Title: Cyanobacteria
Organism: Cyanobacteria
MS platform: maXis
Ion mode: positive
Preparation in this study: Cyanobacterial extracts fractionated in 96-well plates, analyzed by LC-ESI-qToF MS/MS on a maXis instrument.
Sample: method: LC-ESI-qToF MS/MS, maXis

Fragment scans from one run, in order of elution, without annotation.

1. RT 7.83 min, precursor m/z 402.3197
400.2819[100.00]
382.7817[64.57]
381.1519[59.38]
374.2284[55.19]
361.1669[47.89]
331.9826[51.01]
331.6780[69.76]
317.2457[53.12]
295.1812[52.07]
288.0758[59.38]
274.1749[46.88]
273.1772[54.14]
258.8503[58.32]
255.0506[52.07]
201.0404[51.01]
198.0715[51.01]
188.0997[51.01]
147.1152[46.88]

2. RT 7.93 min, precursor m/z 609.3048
606.8821[40.47]
592.2784[39.71]
591.2556[40.47]
578.3615[35.12]
564.2831[38.16]
559.2393[42.76]
550.2580[100.00]
531.2383[77.90]
515.3013[39.71]
502.2425[33.60]
478.2171[35.12]
476.2252[50.39]
308.1026[34.36]
300.2166[39.71]
294.1608[39.71]
250.0626[33.60]
132.9875[34.36]
114.1047[38.95]

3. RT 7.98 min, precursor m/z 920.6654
875.6027[28.44]
789.9915[26.95]
783.0312[23.03]
664.3713[23.54]
650.3874[22.06]
621.2687[22.06]
549.3326[27.93]
548.3671[22.55]
532.3684[27.93]
506.2797[49.51]
487.2712[24.02]
451.2351[21.57]
405.2712[100.00]
383.2062[21.57]
236.1193[33.81]
149.0940[22.06]
144.0988[24.51]
136.0716[26.46]

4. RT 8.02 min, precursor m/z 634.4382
632.3848[60.81]
608.2551[19.14]
607.2520[23.14]
520.7963[19.44]
494.2746[16.67]
493.2917[18.21]
477.2275[17.59]
367.1852[21.30]
366.1895[65.13]
362.9287[18.21]
351.1742[19.44]
240.0941[23.14]
239.0866[100.00]
237.0702[35.48]
226.9436[19.76]
225.1674[17.28]
224.1635[39.19]
210.1576[16.67]

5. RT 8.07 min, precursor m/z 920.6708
918.6078[27.37]
652.4171[31.12]
650.4039[100.00]
634.3980[33.60]
562.3432[31.12]
561.3207[30.29]
549.3666[31.93]
548.3607[67.63]
534.3738[26.14]
533.3685[28.62]
532.3694[32.35]
509.2726[36.10]
495.3268[29.87]
405.2698[87.91]
279.1871[25.72]
254.1108[25.72]
236.1259[31.54]
224.1626[42.72]

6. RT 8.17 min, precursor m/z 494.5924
491.3298[53.96]
473.1793[52.82]
458.1607[70.81]
451.1585[59.56]
382.8397[51.68]
345.2430[55.10]
342.7218[55.10]
319.2158[49.45]
317.6708[57.33]
313.1677[48.32]
288.9227[100.00]
244.0655[48.32]
236.9635[79.82]
231.0722[49.45]
226.9490[49.45]
178.9492[51.68]
167.0557[53.96]
164.0748[48.32]

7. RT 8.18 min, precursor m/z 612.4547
609.2393[11.54]
568.7188[9.16]
564.2849[9.16]
536.8879[10.25]
392.7751[8.61]
362.8652[8.42]
361.2595[9.34]
327.2003[26.93]
326.1926[100.00]
324.1792[14.10]
312.1799[20.14]
302.2475[9.34]
298.2025[10.99]
294.2734[9.34]
289.2353[8.97]
199.0924[9.16]
100.1158[8.24]
79.0984[8.61]

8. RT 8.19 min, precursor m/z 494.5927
486.2391[81.24]
473.2358[78.17]
471.2895[93.75]
458.7617[79.71]
457.1433[85.96]
455.2729[78.17]
455.1497[73.45]
411.7911[73.45]
409.2643[75.05]
393.3102[84.37]
383.2333[76.58]
351.2413[100.00]
299.1140[73.45]
267.1188[75.05]
242.2873[75.05]
238.2183[76.58]
183.0594[84.37]
160.9668[71.92]

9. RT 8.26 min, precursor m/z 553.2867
551.3561[100.00]
550.4711[75.64]
530.1854[67.95]
479.2794[53.86]
469.7914[56.41]
423.7507[69.23]
422.3057[65.41]
418.9045[64.09]
364.2163[73.09]
359.1180[84.63]
345.1793[55.14]
291.1850[53.86]
283.9826[61.54]
275.0850[57.68]
235.1320[71.82]
220.9330[65.41]
211.0674[64.09]
163.1177[71.82]

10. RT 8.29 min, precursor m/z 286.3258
284.3304[22.22]
284.2936[100.00]
269.1263[26.39]
268.3056[22.70]
268.1999[18.53]
264.1573[19.92]
257.1238[18.99]
243.2262[31.96]
237.1168[19.92]
232.0627[18.53]
229.2336[21.76]
220.8354[28.71]
191.1691[25.00]
172.8572[18.53]
121.9064[26.39]
114.1388[19.92]
114.0410[23.15]
50.9584[18.06]

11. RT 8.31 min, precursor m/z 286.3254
284.3284[63.08]
284.2964[100.00]
283.1216[75.37]
273.6973[60.01]
270.2177[56.94]
268.2902[46.16]
267.2036[81.57]
261.2446[70.76]
260.1777[75.37]
243.0905[61.55]
233.1587[67.69]
227.9308[61.55]
220.9125[69.23]
215.2051[72.30]
195.8900[58.47]
191.1776[61.55]
133.1070[55.40]
109.1011[72.30]

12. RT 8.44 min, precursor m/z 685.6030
642.5249[8.17]
629.1905[7.17]
622.3448[5.73]
614.2386[5.73]
605.3626[6.02]
550.3118[5.87]
520.2695[6.30]
474.1927[6.30]
370.8934[8.45]
356.2861[11.18]
355.3297[7.74]
355.2815[10.46]
354.2750[100.00]
334.9878[6.16]
334.2233[8.59]
206.9355[8.02]
158.9629[5.73]
109.0572[5.87]
